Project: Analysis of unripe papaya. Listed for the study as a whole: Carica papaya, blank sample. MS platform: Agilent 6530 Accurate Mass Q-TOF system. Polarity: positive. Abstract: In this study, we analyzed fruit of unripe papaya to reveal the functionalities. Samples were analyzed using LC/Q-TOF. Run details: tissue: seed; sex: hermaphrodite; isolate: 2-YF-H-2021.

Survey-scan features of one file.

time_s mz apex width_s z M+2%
2058 369.165 2.0e3 4 - -
2058 520.266 2.8e3 5 1 -
2059 304.288 1.2e3 1 - -
2059 226.177 1.3e3 5 - -
2059 405.299 1.7e3 3 - -
2060 452.318 1.6e3 3 - -
2060 369.424 1.3e3 18 - -
2060 584.478 1.9e3 7 - -
2061 340.234 1.7e3 5 - -
2062 427.305 2.1e3 9 - -
2062 427.368 1.3e3 1 1 -
2063 280.260 2.4e3 9 - -
2063 449.326 1.2e3 2 - -
2064 130.049 1.7e3 22 - -
2064 422.335 1.2e3 6 - -
2064 452.322 1.9e3 11 - -
2065 427.369 1.3e3 5 - -
2065 380.334 1.2e3 2 - -
2066 226.180 1.2e3 3 - -
2066 369.423 1.5e3 5 - -
2066 207.157 1.3e3 5 - -
2066 207.161 1.4e3 7 - -
2066 427.364 1.3e3 2 - -
2067 275.255 3.0e3 8 1 -
2068 405.298 1.2e3 2 - -
2069 464.127 1.8e3 5 - -
2069 465.125 1.4e3 4 - -
2069 199.164 1.3e3 2 - -
2069 240.130 1.2e3 6 - -
2070 445.115 3.6e3 5 1 40
2070 463.126 3.6e3 6 - -
2070 371.098 2.3e3 5 - -
2070 297.080 1.6e3 3 - -
2071 494.169 1.4e3 4 - -
2071 223.063 1.8e3 3 - -
2071 427.371 1.7e3 2 - -
2071 297.078 1.4e3 4 - -
2072 441.299 2.1e3 10 1 -
2072 392.281 1.5e3 3 - -
2072 304.294 1.3e3 18 - -
2072 449.328 1.2e3 4 - -
2073 155.150 1.2e3 4 - -
2073 205.084 1.6e3 7 - -
2073 457.272 1.2e3 7 - -
2073 484.378 1.2e3 50 - -
2074 477.362 1.3e3 8 - -
2074 158.081 1.2e3 14 - -
2074 355.282 1.3e3 5 - -
2074 405.295 1.3e3 12 - -
2074 372.310 1.3e3 6 - -
2074 279.226 1.3e3 3 - -
2075 130.049 2.0e3 11 - -
2075 452.319 1.7e3 1 1 -
2075 172.097 2.6e3 30 - -
2075 205.085 1.8e3 8 - -
2075 392.285 1.5e3 7 - -
2076 544.452 1.7e3 10 - -
2076 226.175 1.5e3 6 - -
2076 336.310 1.3e3 6 - -
2076 240.129 1.2e3 7 - -
2077 421.318 2.0e3 18 - -
2077 427.366 1.9e3 4 - -
2078 452.328 1.7e3 2 1 -
2078 244.187 1.6e3 10 - -
2078 228.194 3.0e3 16 - -
2078 226.178 1.3e3 20 - -
2079 199.166 1.7e3 7 - -
2079 427.308 1.4e3 7 2 -
2079 382.436 1.4e3 6 - -
2079 526.423 1.3e3 2 - -
2079 570.452 1.3e3 5 - -
2079 350.318 1.2e3 3 - -
2079 158.151 1.2e3 11 - -
2080 441.299 2.1e3 4 1 -
2082 59.056 1.7e3 3 - -
2082 410.367 1.4e3 9 - -
2083 686.195 1.3e3 17 - -
2083 342.393 1.8e3 1 - -
2084 199.164 1.3e3 2 - -
2085 404.157 1.8e3 5 - -
2085 205.084 1.6e3 5 - -
2086 526.425 1.6e3 13 - -
2086 336.308 1.2e3 7 - -
2087 342.397 1.3e3 5 - -
2087 419.470 1.5e3 2 - -
2087 405.295 1.2e3 8 - -
2088 629.373 1.2e3 27 - -
2088 205.138 1.2e3 15 - -
2088 193.141 1.5e3 8 - -
2088 388.388 1.5e3 21 - -
2089 449.328 1.5e3 5 - -
2089 336.304 1.4e3 6 - -
2089 452.325 2.1e3 5 - -
2090 117.089 1.2e3 2 - -
2090 427.369 1.7e3 6 - -
2090 115.081 1.2e3 15 - -
2091 419.470 1.8e3 2 - -
2091 457.270 1.5e3 25 - -
2091 380.332 1.2e3 11 - -
2091 199.166 1.4e3 7 - -
2091 441.297 2.3e3 5 - -
2091 392.285 1.4e3 17 - -
2091 281.151 1.3e3 4 - -
2091 164.076 1.3e3 8 - -
2092 205.084 1.5e3 32 - -
2092 283.166 1.3e3 4 - -
2092 477.363 1.9e3 42 - -
2092 178.125 1.5e3 6 - -
2092 245.116 1.3e3 5 - -
2092 193.130 1.9e3 2 - -
2093 283.172 1.2e3 3 - -
2093 137.059 2.1e3 4 - -
2093 440.353 1.2e3 1 - -
2093 228.194 2.8e3 17 - -
2094 193.135 1.5e3 3 - -
2094 207.159 1.3e3 11 - -
2094 482.400 2.1e3 13 1 -
2094 343.208 3.0e3 5 - -
2094 441.300 2.4e3 15 - -
2094 453.318 1.6e3 8 - -
2094 172.096 2.3e3 7 - -
2095 452.324 1.8e3 9 - -
2095 438.374 3.2e3 15 1 -
2095 130.049 2.0e3 9 - -
2095 484.382 1.3e3 16 - -
2095 427.371 1.7e3 9 1 -
2095 448.352 1.2e3 6 - -
2096 493.350 1.7e3 3 - -
2096 226.178 1.3e3 12 - -
2097 284.326 1.2e3 5 - -
2097 453.323 1.4e3 5 - -
2098 244.188 1.2e3 6 - -
2099 230.247 1.5e3 3 - -
2099 441.298 2.6e3 16 - -
2100 405.299 1.2e3 8 - -
2100 427.365 1.7e3 2 - -
2100 419.470 1.8e3 4 - -
2100 405.295 1.2e3 6 - -
2101 427.307 1.2e3 6 - -
2101 457.272 1.3e3 11 - -
2102 155.149 1.3e3 25 - -
2103 686.195 2.0e3 18 - -
2103 351.325 1.2e3 12 - -
2103 328.254 1.2e3 2 - -
2103 668.611 1.2e3 22 - -
2104 452.328 1.8e3 1 - -
2104 333.297 1.7e3 13 - -
2104 380.330 1.2e3 4 - -
2104 629.374 1.2e3 6 - -
2104 130.050 1.7e3 15 - -
2104 377.322 1.3e3 8 - -
2105 366.405 1.6e3 13 - -
2105 336.312 1.3e3 3 - -
2106 452.331 1.2e3 2 - -
2106 516.419 1.4e3 14 - -
2107 151.095 1.8e3 14 - -
2107 107.070 2.9e3 13 - -
2108 503.408 2.3e3 19 1 -
2108 117.092 1.3e3 11 - -
2109 529.415 1.7e3 23 - -
2109 226.177 1.4e3 17 - -
2109 306.297 1.6e3 12 - -
2109 449.329 1.5e3 13 - -
2110 509.319 2.7e3 21 1 -
2110 244.187 1.3e3 11 - -
2110 403.229 1.6e3 4 - -
2110 687.194 1.3e3 14 - -
2110 392.285 1.4e3 21 - -
2110 193.142 1.3e3 13 - -
2111 493.346 3.5e3 22 - -
2111 427.371 1.7e3 4 - -
2111 440.358 1.2e3 3 - -
2111 477.359 1.3e3 2 - -
2111 304.296 1.3e3 7 - -
2111 199.167 1.3e3 14 - -
2111 328.255 1.2e3 6 - -
2112 172.096 2.1e3 9 - -
2112 403.232 1.5e3 1 - -
2112 158.152 1.2e3 8 - -
2113 289.269 2.0e3 11 - -
2113 230.245 1.4e3 14 - -
2113 441.301 1.8e3 6 - -
2113 452.319 1.7e3 2 - -
2113 529.412 1.7e3 3 - -
2113 366.406 1.8e3 9 - -
2114 289.266 1.5e3 2 - -
2114 629.373 1.2e3 20 - -
2115 490.396 2.8e3 32 - -
2115 427.360 1.4e3 2 - -
2116 405.295 1.3e3 6 - -
2117 403.230 1.7e3 9 - -
2117 304.297 1.2e3 4 - -
2117 427.364 1.4e3 2 - -
2117 494.351 1.2e3 15 - -
2119 117.091 1.2e3 4 - -
2119 437.190 1.9e3 2 - -
2119 452.321 1.7e3 3 - -
2120 150.025 1.9e3 6 - -
2120 59.059 2.9e3 12 - -
2120 442.271 2.4e3 7 - -
2120 233.117 1.4e3 5 - -
2120 296.125 2.4e3 6 - -
2120 499.304 1.7e3 3 - -
2120 438.374 1.6e3 7 - -
2121 101.070 1.9e3 7 - -
2121 388.390 1.2e3 18 - -
2121 405.288 1.2e3 2 - -
2121 471.330 1.4e3 7 - -
2122 443.283 1.9e3 6 - -
2123 155.151 1.2e3 5 - -
2123 658.516 1.2e3 3 - -
2123 441.310 1.3e3 3 - -
2124 441.303 1.8e3 3 - -
2124 172.095 2.0e3 5 - -
2124 127.109 1.2e3 3 - -
2124 394.349 1.3e3 5 - -
2126 261.108 1.5e3 14 - -
2126 441.297 1.8e3 3 - -
2127 419.470 2.3e3 2 - -
2127 350.323 1.6e3 13 - -
2127 452.317 1.3e3 2 - -
2127 484.381 1.2e3 11 - -
2128 172.096 2.1e3 10 - -
2128 441.304 1.9e3 5 - -
2128 226.177 1.2e3 8 - -
2128 420.212 1.9e3 5 - -
2128 427.370 1.8e3 6 - -
2128 122.095 1.3e3 74 - -
2130 291.193 1.3e3 5 - -
2130 419.469 2.5e3 1 - -
2130 312.359 2.3e3 41 - -
2130 392.288 1.5e3 2 - -
2130 226.180 1.2e3 2 - -
2130 117.092 1.4e3 12 - -
2130 158.152 1.2e3 7 - -
2131 352.309 1.2e3 39 - -
2132 205.085 1.3e3 16 - -
2132 244.189 1.2e3 13 - -
2133 321.203 3.6e3 5 1 -
2133 477.362 2.2e3 14 - -
2134 193.142 1.2e3 14 - -
2134 441.302 2.1e3 4 - -
2135 419.469 2.2e3 2 - -
2135 275.162 1.6e3 25 - -
2135 207.161 1.3e3 9 - -
2135 117.091 1.2e3 11 - -
2136 456.288 1.8e3 4 - -
2138 172.095 1.6e3 3 - -
2138 694.491 1.4e3 17 1 -
2138 261.105 1.2e3 2 - -
2139 421.319 2.9e3 75 - -
2139 261.108 1.3e3 5 - -
2139 452.333 1.4e3 5 - -
2140 441.301 1.6e3 5 - -
2140 230.244 1.3e3 27 - -
2140 240.132 1.2e3 11 - -
2140 427.307 1.2e3 8 - -
2141 172.096 2.0e3 11 - -
2141 427.370 2.1e3 12 - -
2141 528.406 1.2e3 16 - -
2141 115.083 1.3e3 11 - -
2141 638.601 1.2e3 10 - -
2141 687.195 2.0e3 27 - -
2141 226.177 1.4e3 17 - -
2141 155.149 1.2e3 3 - -
2142 441.306 1.7e3 3 - -
2142 130.049 1.6e3 12 - -
2143 414.427 1.3e3 6 - -
2143 158.081 1.2e3 13 - -
2145 572.438 1.2e3 4 - -
2145 456.290 1.5e3 3 - -
2145 327.251 1.4e3 22 - -
2146 331.282 1.5e3 4 - -
2147 419.470 1.8e3 6 - -
2147 284.283 1.6e3 5 - -
2148 172.131 1.2e3 4 - -
2148 341.397 1.2e3 2 - -
2148 133.065 1.4e3 7 - -
2148 207.159 1.2e3 2 - -
2150 411.168 1.2e3 5 - -
2150 456.284 1.3e3 7 - -
2150 244.187 1.2e3 7 - -
2151 638.601 1.5e3 12 - -
2152 193.142 1.2e3 7 - -
2153 278.207 2.4e3 2 - -
2153 117.092 1.2e3 15 - -
2153 403.230 1.8e3 38 - -
2153 660.507 1.3e3 14 - -
2153 440.355 1.2e3 45 - -
2154 616.461 1.2e3 15 - -
2154 172.096 2.8e3 9 - -
2154 304.295 1.2e3 22 - -
2155 628.370 3.5e3 46 1 -
2155 392.286 2.1e3 43 - -
2155 278.209 3.3e3 5 - -
2156 103.955 1.5e3 28 - -
2156 444.391 1.6e3 16 - -
2157 130.049 2.0e3 12 - -
2157 226.180 1.6e3 4 - -
2157 244.189 1.5e3 9 - -
2157 680.476 1.3e3 19 - -
2157 127.109 1.3e3 6 - -
2158 112.038 1.2e3 6 - -
2158 629.375 1.4e3 3 - -
2158 419.472 1.7e3 4 - -
2158 427.371 3.0e3 23 - -
2158 205.085 1.3e3 20 - -
2158 516.419 1.2e3 14 - -
2159 282.276 2.1e3 10 - -
2159 369.577 1.2e3 2 - -
2159 158.082 1.2e3 4 - -
2159 449.327 1.5e3 14 - -
2159 334.293 1.2e3 5 - -
2160 502.406 1.2e3 12 - -
2160 317.267 1.6e3 10 1 -
2160 540.442 1.2e3 9 - -
2161 477.362 1.4e3 16 - -
2162 230.245 1.2e3 15 - -
2162 665.461 1.7e3 4 1 -
2162 659.519 1.4e3 6 - -
2163 665.456 1.9e3 27 1 -
2163 659.525 1.6e3 1 - -
2164 403.230 1.6e3 28 - -
2165 450.352 1.3e3 19 - -
2165 155.150 1.2e3 12 - -
2165 403.233 1.3e3 2 - -
2166 405.294 1.2e3 4 - -
2167 628.369 2.5e3 9 - -
2167 665.456 2.2e3 22 - -
2167 244.189 1.3e3 13 - -
2167 688.194 1.5e3 14 - -
2167 427.307 1.4e3 3 - -
2167 572.431 1.3e3 7 - -
2168 117.090 1.3e3 2 - -
2168 261.110 1.3e3 8 - -
2169 688.190 1.5e3 2 - -
2170 122.095 1.5e3 51 - -
2170 270.277 1.7e3 6 - -
2170 540.442 1.2e3 9 - -
2170 230.245 1.3e3 7 - -
2171 427.372 2.0e3 3 - -
2171 672.523 1.6e3 8 - -
2171 680.476 1.3e3 28 - -
2172 484.379 1.2e3 23 - -
2172 449.331 1.3e3 20 - -
2173 688.195 1.6e3 41 - -
2173 672.519 1.4e3 3 - -
2173 444.389 1.4e3 9 1 -
2173 616.460 1.2e3 11 - -
2173 427.365 1.8e3 3 1 -
2173 405.292 1.7e3 4 - -
2174 763.513 2.0e3 49 - -
2174 722.507 2.3e3 44 - -
2175 130.050 1.5e3 14 - -
2175 336.315 1.2e3 5 - -
2176 764.519 1.3e3 19 - -
2176 493.376 1.2e3 1 - -
2176 694.491 2.0e3 33 - -
2176 354.334 2.1e3 11 - -
2176 405.287 1.4e3 4 - -
2177 412.386 1.2e3 6 1 -
2177 364.339 2.7e3 20 - -
2177 628.371 2.1e3 15 - -
2177 368.575 1.9e3 2 - -
2177 230.245 1.4e3 13 - -
2177 155.151 1.3e3 2 - -
2177 336.318 1.3e3 2 - -
2177 261.110 1.2e3 5 - -
2178 279.157 3.0e3 71 - -
2178 628.496 1.8e3 8 - -
2179 450.351 1.2e3 18 - -
2179 285.220 1.2e3 5 - -
2179 435.342 2.7e3 17 - -
2180 244.190 1.2e3 2 - -
2181 628.507 1.4e3 2 - -
2182 130.158 1.4e3 2 - -
2182 453.375 2.8e3 16 - -
2182 493.374 1.3e3 2 - -
2182 584.468 2.2e3 8 - -
2182 572.433 1.3e3 45 - -
2183 244.188 1.5e3 10 - -
2183 408.364 2.8e3 19 - -
2183 444.392 1.2e3 3 - -
2184 493.386 1.4e3 3 - -
2185 427.370 2.4e3 10 1 -
2185 107.070 1.5e3 16 - -
2185 687.196 3.6e3 62 - -
2185 368.575 1.6e3 4 - -
2187 477.363 1.3e3 12 1 -
2187 371.098 3.3e3 5 - -
2187 115.084 1.6e3 39 - -
2187 555.172 2.2e3 6 - -
2187 556.169 1.6e3 5 1 -
2187 616.470 1.2e3 3 - -
2187 477.363 1.2e3 15 - -
2188 372.099 1.5e3 5 - -
2188 427.308 1.4e3 6 - -
2189 540.443 2.5e3 7 - -
2189 368.572 1.3e3 3 - -
2190 440.355 1.3e3 19 - -
